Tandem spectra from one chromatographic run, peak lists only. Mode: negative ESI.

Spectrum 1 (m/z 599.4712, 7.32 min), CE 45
strong (>30%): 343.588 288.904 275.884 91.487 91.481 85.560 61.987 57.785
medium (5-30%): 77.331 65.602 58.356

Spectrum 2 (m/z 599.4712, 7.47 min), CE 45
strong (>30%): 61.987
medium (5-30%): 346.713 282.926 103.923 64.056 59.047

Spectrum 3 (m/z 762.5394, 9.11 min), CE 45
strong (>30%): 283.265 255.233 78.958
medium (5-30%): 256.236 152.995
weak (<5%): 284.268 239.238 168.042 96.968

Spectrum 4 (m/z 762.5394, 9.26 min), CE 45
strong (>30%): 283.265 255.233 78.958
medium (5-30%): 256.236 152.995
weak (<5%): 706.576 602.006 284.266 281.248 255.206 239.238 140.010 96.968

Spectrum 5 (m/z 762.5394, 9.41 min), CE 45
strong (>30%): 283.264 255.233 78.958
medium (5-30%): 281.248 256.236 239.239 152.995
weak (<5%): 732.403 452.661 269.250 206.761 100.901 69.983 57.057

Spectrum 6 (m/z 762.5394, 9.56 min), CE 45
strong (>30%): 283.265 255.233 78.958
medium (5-30%): 685.475 284.268 281.249 269.248 256.235 239.237 152.995
weak (<5%): 243.187 176.025 144.967

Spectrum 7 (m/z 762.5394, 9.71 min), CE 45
strong (>30%): 283.265 255.233 152.995 78.958
medium (5-30%): 281.249 256.236 169.215 168.042 150.034

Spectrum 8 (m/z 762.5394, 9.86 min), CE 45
strong (>30%): 283.266 255.234 78.958
medium (5-30%): 441.517 406.806 281.249 237.293 196.210 169.075 159.175 152.995 125.996 74.067
weak (<5%): 53.029

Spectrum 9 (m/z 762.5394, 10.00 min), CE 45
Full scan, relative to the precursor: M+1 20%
strong (>30%): 283.264 255.233 152.995 78.958
medium (5-30%): 555.711 505.060 418.708 281.249 239.238 195.918 79.095

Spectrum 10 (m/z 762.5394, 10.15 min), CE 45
strong (>30%): 283.265 255.233 78.958
medium (5-30%): 605.257 504.039 281.249 269.248 165.810 152.995 133.835 93.982 85.901

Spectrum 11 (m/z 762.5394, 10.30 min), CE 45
strong (>30%): 283.265 255.232 152.995 78.958
medium (5-30%): 281.249 126.830 89.024 87.007 65.937 59.012

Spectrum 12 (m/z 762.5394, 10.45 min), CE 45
strong (>30%): 283.264 255.233 152.994 87.007 78.958
medium (5-30%): 648.455 257.056 181.818 141.952

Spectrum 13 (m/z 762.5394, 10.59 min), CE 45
strong (>30%): 283.264 255.233 152.995 78.958
medium (5-30%): 463.535 451.722 370.285 281.248 186.831 91.932

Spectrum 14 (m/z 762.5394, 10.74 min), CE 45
strong (>30%): 283.264 255.233 152.994 78.958
medium (5-30%): 551.020 499.141 281.248 112.984 64.088 60.946

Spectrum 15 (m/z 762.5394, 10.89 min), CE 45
strong (>30%): 283.265 255.234 78.958
medium (5-30%): 569.829 452.964 390.212 284.266 281.247 269.286 152.995 99.033 68.994 64.947

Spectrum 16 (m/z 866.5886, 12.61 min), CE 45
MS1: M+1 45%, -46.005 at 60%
strong (>30%): 756.721 744.642 657.218 641.555 546.794 392.124 340.859 339.325 280.848 181.112 88.011 78.958

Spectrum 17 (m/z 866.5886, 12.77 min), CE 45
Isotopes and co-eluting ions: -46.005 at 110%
strong (>30%): 597.900 91.488 91.482
medium (5-30%): 125.170 124.607 89.185 82.370

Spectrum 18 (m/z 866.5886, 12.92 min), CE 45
strong (>30%): 660.345 609.231 200.846 172.874 78.958

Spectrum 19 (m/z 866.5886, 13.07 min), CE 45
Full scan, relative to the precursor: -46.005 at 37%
strong (>30%): 339.324 328.975 283.263 112.079 78.958

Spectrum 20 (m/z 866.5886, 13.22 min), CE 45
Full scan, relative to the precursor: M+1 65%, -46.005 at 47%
strong (>30%): 733.570 418.984 339.330 189.023 152.994 78.958

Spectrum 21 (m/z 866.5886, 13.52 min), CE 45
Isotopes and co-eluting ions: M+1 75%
strong (>30%): 339.327 281.248 152.995 78.958
medium (5-30%): 621.997 283.263 192.989 80.071 76.930

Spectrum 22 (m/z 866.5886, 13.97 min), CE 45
strong (>30%): 339.329 280.085 152.995 78.958
medium (5-30%): 264.162 221.279

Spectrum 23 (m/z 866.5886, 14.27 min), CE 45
strong (>30%): 629.327 523.531 383.248 377.345 328.777 322.354 301.814 81.999 78.958

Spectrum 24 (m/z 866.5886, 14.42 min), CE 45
strong (>30%): 859.335 804.261 528.267 158.897 78.958

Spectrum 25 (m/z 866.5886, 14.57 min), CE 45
strong (>30%): 832.913 779.981 685.285 332.052 166.049 78.958 73.908

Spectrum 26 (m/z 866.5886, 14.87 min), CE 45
strong (>30%): 719.985 712.072 153.053 83.047 78.091

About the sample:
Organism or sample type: Homo sapiens
Mass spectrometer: Thermo LTQ XL
Material: lung tissue
Run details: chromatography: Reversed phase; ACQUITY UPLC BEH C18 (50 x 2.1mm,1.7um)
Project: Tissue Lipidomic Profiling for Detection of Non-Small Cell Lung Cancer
